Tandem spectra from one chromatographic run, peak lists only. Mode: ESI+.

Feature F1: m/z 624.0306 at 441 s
"m/z","rel_int"
"624.034","3"
"622.029","100"
"558.016","6"
"541.007","3"
"540.006","14"
"477.990","5"
"475.992","4"
"455.987","5"
"413.981","2"
"393.967","3"

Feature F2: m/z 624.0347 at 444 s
"m/z","rel_int"
"624.032","3"
"622.030","100"
"558.018","6"
"540.005","13"
"477.990","4"
"475.993","2"
"455.988","2"
"413.976","4"
"393.968","3"
"289.941","2"

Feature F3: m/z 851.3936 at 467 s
"m/z","rel_int"
"461.880","9"
"438.195","45"
"437.193","100"
"399.221","11"
"396.229","10"
"185.090","18"
"159.094","12"
"136.075","10"
"129.102","11"
"120.077","12"

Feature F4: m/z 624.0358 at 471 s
"m/z","rel_int"
"624.034","3"
"622.030","100"
"558.017","3"
"541.009","2"
"540.006","13"
"477.989","5"
"475.993","3"
"413.974","3"
"393.971","3"
"331.956","2"

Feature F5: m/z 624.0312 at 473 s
"m/z","rel_int"
"622.029","100"
"558.017","5"
"540.005","15"
"477.989","7"
"475.994","3"
"455.987","3"
"415.975","3"
"413.976","3"
"393.970","5"
"331.956","2"

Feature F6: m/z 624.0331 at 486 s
"m/z","rel_int"
"624.035","3"
"622.029","100"
"558.017","5"
"541.008","3"
"540.004","14"
"477.986","5"
"475.993","4"
"455.988","3"
"415.971","3"
"393.972","3"

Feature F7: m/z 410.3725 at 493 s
"m/z","rel_int"
"410.368","43"
"393.340","19"
"377.327","18"
"376.319","100"
"348.326","23"
"338.346","34"
"321.211","21"
"238.211","23"
"208.168","19"
"151.147","17"

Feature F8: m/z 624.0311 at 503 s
"m/z","rel_int"
"624.032","3"
"622.029","100"
"558.014","4"
"541.008","3"
"540.006","16"
"477.988","5"
"475.993","4"
"455.986","3"
"413.974","2"
"393.969","4"

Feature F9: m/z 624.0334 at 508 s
"m/z","rel_int"
"624.034","4"
"622.028","100"
"558.016","5"
"540.006","16"
"477.988","6"
"475.995","3"
"455.987","3"
"413.972","3"
"393.972","3"
"331.952","2"

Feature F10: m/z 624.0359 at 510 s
"m/z","rel_int"
"624.031","4"
"622.029","100"
"558.014","6"
"540.006","16"
"477.988","5"
"475.994","3"
"455.986","4"
"415.971","3"
"413.979","3"
"393.970","4"

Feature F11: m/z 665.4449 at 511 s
"m/z","rel_int"
"665.440","100"
"622.026","41"
"560.188","14"
"435.177","14"
"420.351","16"
"348.980","15"
"344.862","16"
"311.378","15"
"226.154","17"
"223.067","14"

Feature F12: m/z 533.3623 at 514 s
"m/z","rel_int"
"533.368","100"
"427.197","13"
"380.879","11"
"366.955","11"
"339.938","10"
"321.656","11"
"302.941","12"
"302.892","16"
"237.048","12"
"219.919","10"

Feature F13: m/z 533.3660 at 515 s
"m/z","rel_int"
"533.364","100"
"491.084","14"
"464.373","12"
"434.968","13"
"351.386","11"
"332.034","14"
"324.949","11"
"313.968","11"
"294.927","12"
"223.150","11"

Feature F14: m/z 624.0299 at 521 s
"m/z","rel_int"
"624.033","3"
"622.029","100"
"558.017","5"
"541.012","2"
"540.004","13"
"477.988","5"
"475.993","4"
"455.988","2"
"393.970","3"

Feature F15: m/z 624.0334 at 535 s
"m/z","rel_int"
"624.034","3"
"622.030","100"
"558.020","5"
"541.011","3"
"540.007","11"
"477.989","5"
"475.995","3"
"455.987","2"
"393.967","3"
"351.960","3"

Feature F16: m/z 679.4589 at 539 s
"m/z","rel_int"
"679.458","100"
"622.023","29"
"537.358","13"
"518.464","15"
"490.934","13"
"409.007","15"
"399.400","14"
"392.435","14"
"386.895","14"
"335.673","16"

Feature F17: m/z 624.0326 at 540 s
"m/z","rel_int"
"624.028","3"
"622.029","100"
"558.014","4"
"540.007","12"
"477.987","5"
"475.992","2"
"455.987","3"
"415.974","3"
"393.971","3"

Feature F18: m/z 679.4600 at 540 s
"m/z","rel_int"
"679.459","100"
"622.028","16"
"582.013","15"
"563.481","15"
"535.998","13"
"509.135","14"
"428.960","12"
"394.417","18"
"385.269","13"
"293.108","17"

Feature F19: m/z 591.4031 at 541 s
"m/z","rel_int"
"591.410","100"
"499.935","10"
"489.704","9"
"485.516","8"
"466.804","8"
"454.201","8"
"434.368","8"
"433.104","9"
"400.890","10"
"310.925","8"

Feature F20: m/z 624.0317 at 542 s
"m/z","rel_int"
"624.033","3"
"622.029","100"
"558.015","6"
"540.006","14"
"477.989","8"
"475.990","3"
"455.989","3"
"413.976","3"
"393.969","3"
"331.952","2"

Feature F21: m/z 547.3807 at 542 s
"m/z","rel_int"
"547.380","100"
"406.496","9"
"393.153","8"
"382.932","8"
"362.046","9"
"329.958","9"
"310.845","8"
"300.914","13"
"188.960","10"
"133.087","9"

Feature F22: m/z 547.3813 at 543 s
"m/z","rel_int"
"547.380","100"
"481.381","10"
"479.479","12"
"464.369","11"
"448.518","13"
"369.035","12"
"366.910","12"
"343.105","12"
"310.922","10"
"166.907","10"

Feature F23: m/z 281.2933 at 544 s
"m/z","rel_int"
"281.294","100"
"263.037","13"
"236.876","14"
"206.932","13"
"192.912","18"
"180.146","15"
"174.905","21"
"160.987","13"
"136.932","15"
"115.922","18"

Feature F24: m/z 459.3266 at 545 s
"m/z","rel_int"
"459.329","100"
"419.189","11"
"382.808","12"
"382.391","12"
"344.050","12"
"290.952","15"
"279.867","11"
"255.265","14"
"212.822","11"
"207.912","11"

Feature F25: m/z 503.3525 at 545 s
"m/z","rel_int"
"503.352","100"
"434.825","9"
"401.061","10"
"348.405","8"
"328.994","9"
"314.953","9"
"298.100","9"
"294.971","9"
"172.052","8"
"131.001","13"

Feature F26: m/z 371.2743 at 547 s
"m/z","rel_int"
"371.277","100"
"355.952","14"
"351.931","13"
"313.207","15"
"297.979","20"
"276.984","12"
"272.041","13"
"262.944","13"
"215.178","12"
"140.996","13"

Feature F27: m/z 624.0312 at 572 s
"m/z","rel_int"
"622.029","100"
"558.020","4"
"541.006","2"
"540.005","13"
"477.990","6"
"475.993","3"
"455.986","3"
"413.978","3"
"393.970","4"
"331.955","4"

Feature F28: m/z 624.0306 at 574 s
"m/z","rel_int"
"624.038","4"
"622.030","100"
"558.019","6"
"540.007","15"
"477.990","8"
"475.992","3"
"455.988","3"
"413.979","3"
"393.971","3"
"331.954","3"

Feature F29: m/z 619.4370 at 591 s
"m/z","rel_int"
"558.015","24"
"540.006","100"
"477.988","33"
"475.996","26"
"455.985","16"
"415.976","11"
"413.980","18"
"393.971","23"
"333.946","9"
"289.945","11"

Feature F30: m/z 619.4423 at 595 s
"m/z","rel_int"
"558.017","50"
"540.005","100"
"477.989","49"
"475.991","25"
"457.988","15"
"455.988","33"
"413.975","12"
"393.971","26"
"351.958","15"
"331.952","18"

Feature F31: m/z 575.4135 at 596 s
"m/z","rel_int"
"575.410","100"
"549.929","17"
"534.161","13"
"485.674","13"
"403.860","13"
"397.069","13"
"369.063","12"
"274.931","12"
"218.922","12"
"136.914","14"

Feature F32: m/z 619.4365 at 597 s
"m/z","rel_int"
"558.016","20"
"540.004","100"
"477.987","44"
"475.993","32"
"455.989","30"
"413.974","21"
"393.970","23"
"333.943","14"
"289.943","15"
"274.929","19"

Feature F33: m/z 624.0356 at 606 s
"m/z","rel_int"
"624.030","3"
"622.030","100"
"558.017","6"
"541.016","3"
"540.005","15"
"477.990","5"
"475.993","3"
"455.986","4"
"393.967","5"
"331.955","3"

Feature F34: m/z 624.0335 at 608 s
"m/z","rel_int"
"624.034","5"
"622.029","100"
"558.018","5"
"540.007","11"
"477.987","5"
"475.994","2"
"455.990","3"
"415.974","3"
"413.977","2"
"393.970","3"

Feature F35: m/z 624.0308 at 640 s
"m/z","rel_int"
"624.030","3"
"622.029","100"
"558.019","5"
"540.006","13"
"477.989","7"
"475.993","5"
"455.989","3"
"415.974","3"
"393.972","4"
"351.963","2"

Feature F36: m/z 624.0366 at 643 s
"m/z","rel_int"
"622.029","100"
"558.017","4"
"541.008","3"
"540.007","13"
"477.986","5"
"475.993","4"
"413.978","2"
"393.973","3"

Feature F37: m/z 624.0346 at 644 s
"m/z","rel_int"
"624.033","4"
"622.029","100"
"558.014","6"
"541.005","3"
"540.007","17"
"477.991","8"
"475.992","2"
"455.986","3"
"413.974","2"
"393.966","4"

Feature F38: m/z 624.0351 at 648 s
"m/z","rel_int"
"624.033","3"
"622.028","100"
"558.018","5"
"541.011","3"
"540.007","16"
"477.990","7"
"475.991","4"
"455.984","3"
"415.968","2"
"393.972","4"

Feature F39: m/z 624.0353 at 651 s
"m/z","rel_int"
"624.033","3"
"622.029","100"
"558.015","6"
"540.003","16"
"477.987","6"
"475.993","3"
"455.988","4"
"413.976","2"
"393.968","3"
"331.950","2"

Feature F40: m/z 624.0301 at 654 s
"m/z","rel_int"
"624.029","4"
"622.029","100"
"558.014","6"
"541.005","3"
"540.006","16"
"477.991","5"
"475.993","5"
"455.985","3"
"413.978","3"
"393.969","3"

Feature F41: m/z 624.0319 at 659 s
"m/z","rel_int"
"624.033","3"
"622.030","100"
"558.019","5"
"541.010","2"
"540.007","13"
"477.988","5"
"475.995","4"
"393.970","3"
"351.962","2"
"331.953","2"

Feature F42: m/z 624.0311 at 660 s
"m/z","rel_int"
"624.034","3"
"622.029","100"
"558.014","5"
"540.006","16"
"477.991","8"
"475.996","4"
"455.985","4"
"415.971","3"
"413.973","2"
"393.969","4"

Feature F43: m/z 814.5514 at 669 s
"m/z","rel_int"
"630.558","12"
"629.549","21"
"628.551","13"
"594.772","12"
"409.068","12"
"363.293","13"
"341.303","30"
"207.998","20"
"191.106","13"
"184.073","100"

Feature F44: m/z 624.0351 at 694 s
"m/z","rel_int"
"624.031","4"
"622.030","100"
"558.017","6"
"541.006","3"
"540.006","12"
"477.991","5"
"475.991","4"
"455.985","4"
"393.971","5"
"331.953","3"

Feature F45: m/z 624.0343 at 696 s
"m/z","rel_int"
"624.034","3"
"622.030","100"
"558.014","6"
"540.005","10"
"477.986","5"
"475.993","5"
"455.987","3"
"415.970","3"
"413.976","3"
"393.970","3"

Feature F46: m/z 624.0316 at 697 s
"m/z","rel_int"
"624.037","3"
"622.028","100"
"558.018","4"
"540.005","14"
"477.988","6"
"475.992","5"
"455.985","4"
"413.978","3"
"393.970","5"
"289.944","2"

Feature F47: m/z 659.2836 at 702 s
"m/z","rel_int"
"659.283","100"
"637.177","11"
"549.794","12"
"530.938","12"
"477.298","10"
"466.279","11"
"422.100","11"
"188.985","10"
"166.085","11"
"129.101","11"

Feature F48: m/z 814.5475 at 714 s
"m/z","rel_int"
"630.557","9"
"629.547","11"
"628.547","8"
"605.552","7"
"374.267","8"
"341.308","12"
"207.996","21"
"185.075","8"
"184.072","100"
"125.001","11"

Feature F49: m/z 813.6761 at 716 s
"m/z","rel_int"
"630.550","12"
"629.550","34"
"627.532","18"
"342.307","7"
"341.301","18"
"207.997","19"
"185.075","9"
"184.072","100"
"162.143","7"
"131.088","7"

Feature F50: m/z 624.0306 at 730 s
"m/z","rel_int"
"624.036","3"
"622.028","100"
"558.017","4"
"541.013","2"
"540.004","12"
"477.987","7"
"475.993","5"
"455.987","3"
"393.973","4"

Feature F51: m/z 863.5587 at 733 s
"m/z","rel_int"
"860.536","13"
"774.538","15"
"606.563","16"
"605.544","37"
"604.534","35"
"603.534","100"
"601.520","17"
"520.494","17"
"502.328","13"
"184.074","38"

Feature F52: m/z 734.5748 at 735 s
"m/z","rel_int"
"586.149","9"
"557.459","7"
"555.534","8"
"509.324","7"
"345.069","7"
"339.284","11"
"292.961","8"
"184.072","100"
"147.944","8"
"124.998","12"

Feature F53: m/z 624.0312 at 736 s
"m/z","rel_int"
"624.036","3"
"622.029","100"
"558.016","5"
"541.005","2"
"540.007","10"
"477.988","4"
"475.992","4"
"455.983","3"
"413.976","2"
"393.970","3"

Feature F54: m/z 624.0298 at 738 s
"m/z","rel_int"
"624.038","3"
"622.029","100"
"558.019","5"
"540.007","12"
"477.986","6"
"455.989","3"
"415.973","3"
"393.969","2"
"331.954","3"
"289.945","2"

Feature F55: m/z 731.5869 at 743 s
"m/z","rel_int"
"554.501","8"
"367.318","9"
"342.063","6"
"339.290","17"
"279.271","6"
"273.270","5"
"186.077","6"
"185.076","13"
"184.073","100"
"121.095","8"

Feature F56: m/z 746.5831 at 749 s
"m/z","rel_int"
"606.540","35"
"605.551","35"
"604.536","20"
"603.532","14"
"577.528","17"
"387.271","12"
"340.294","12"
"339.286","13"
"256.086","12"
"184.073","100"

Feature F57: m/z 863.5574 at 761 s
"m/z","rel_int"
"681.573","24"
"606.538","19"
"605.542","61"
"604.535","50"
"603.531","100"
"601.500","20"
"283.024","22"
"207.997","39"
"184.073","35"
"97.104","18"

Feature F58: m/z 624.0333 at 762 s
"m/z","rel_int"
"624.036","4"
"622.029","100"
"558.018","3"
"540.006","11"
"477.988","6"
"475.991","4"
"455.989","5"
"393.972","3"
"331.954","2"

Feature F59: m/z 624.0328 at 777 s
"m/z","rel_int"
"624.028","3"
"622.029","100"
"558.019","5"
"540.007","13"
"477.994","4"
"475.991","5"
"415.971","3"
"413.974","3"
"393.970","2"
"351.964","4"

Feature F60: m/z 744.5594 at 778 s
"m/z","rel_int"
"744.551","8"
"606.555","14"
"605.546","16"
"604.540","9"
"603.529","22"
"602.531","11"
"601.518","20"
"600.499","9"
"185.077","10"
"184.073","100"

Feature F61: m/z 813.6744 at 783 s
"m/z","rel_int"
"630.543","6"
"629.551","11"
"628.532","7"
"627.531","10"
"605.546","5"
"207.996","9"
"186.078","6"
"185.076","11"
"184.072","100"
"125.001","5"

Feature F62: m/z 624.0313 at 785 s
"m/z","rel_int"
"624.036","3"
"622.028","100"
"558.016","5"
"541.010","2"
"540.003","15"
"477.987","6"
"475.994","3"
"455.989","2"
"413.978","3"
"393.971","3"

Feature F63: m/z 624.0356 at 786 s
"m/z","rel_int"
"624.032","3"
"622.029","100"
"558.020","5"
"540.006","13"
"477.985","5"
"475.996","2"
"415.969","3"
"393.967","3"

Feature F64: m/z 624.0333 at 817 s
"m/z","rel_int"
"624.040","4"
"622.029","100"
"558.015","5"
"540.006","14"
"477.991","6"
"475.993","4"
"455.984","3"
"413.979","4"
"393.971","4"
"353.959","2"

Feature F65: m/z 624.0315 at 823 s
"m/z","rel_int"
"624.036","5"
"622.029","100"
"558.012","6"
"541.011","2"
"540.004","14"
"477.985","5"
"475.996","3"
"455.985","4"
"351.959","3"
"331.953","3"

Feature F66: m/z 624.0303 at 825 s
"m/z","rel_int"
"622.030","100"
"558.020","4"
"541.010","2"
"540.006","16"
"477.987","7"
"475.992","3"
"455.986","3"
"415.975","3"
"413.975","2"
"393.972","3"

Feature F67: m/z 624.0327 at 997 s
"m/z","rel_int"
"624.031","3"
"622.029","100"
"558.015","4"
"541.007","2"
"540.005","12"
"477.988","6"
"475.993","4"
"455.990","3"
"393.972","4"
"331.952","2"

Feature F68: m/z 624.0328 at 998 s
"m/z","rel_int"
"624.032","3"
"622.030","100"
"558.018","5"
"541.008","2"
"540.005","15"
"477.990","5"
"475.992","3"
"455.988","3"
"415.973","2"
"393.970","4"

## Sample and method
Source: Homo sapiens
Acquired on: maXis
Study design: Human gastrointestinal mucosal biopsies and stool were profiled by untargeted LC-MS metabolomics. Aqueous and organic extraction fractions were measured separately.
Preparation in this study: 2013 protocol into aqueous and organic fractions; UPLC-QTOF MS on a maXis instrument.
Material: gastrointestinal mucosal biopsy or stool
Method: aqueous extract, maXis
Dataset: Human dataset
Keywords: Human, Gastrointestinal tract
Repository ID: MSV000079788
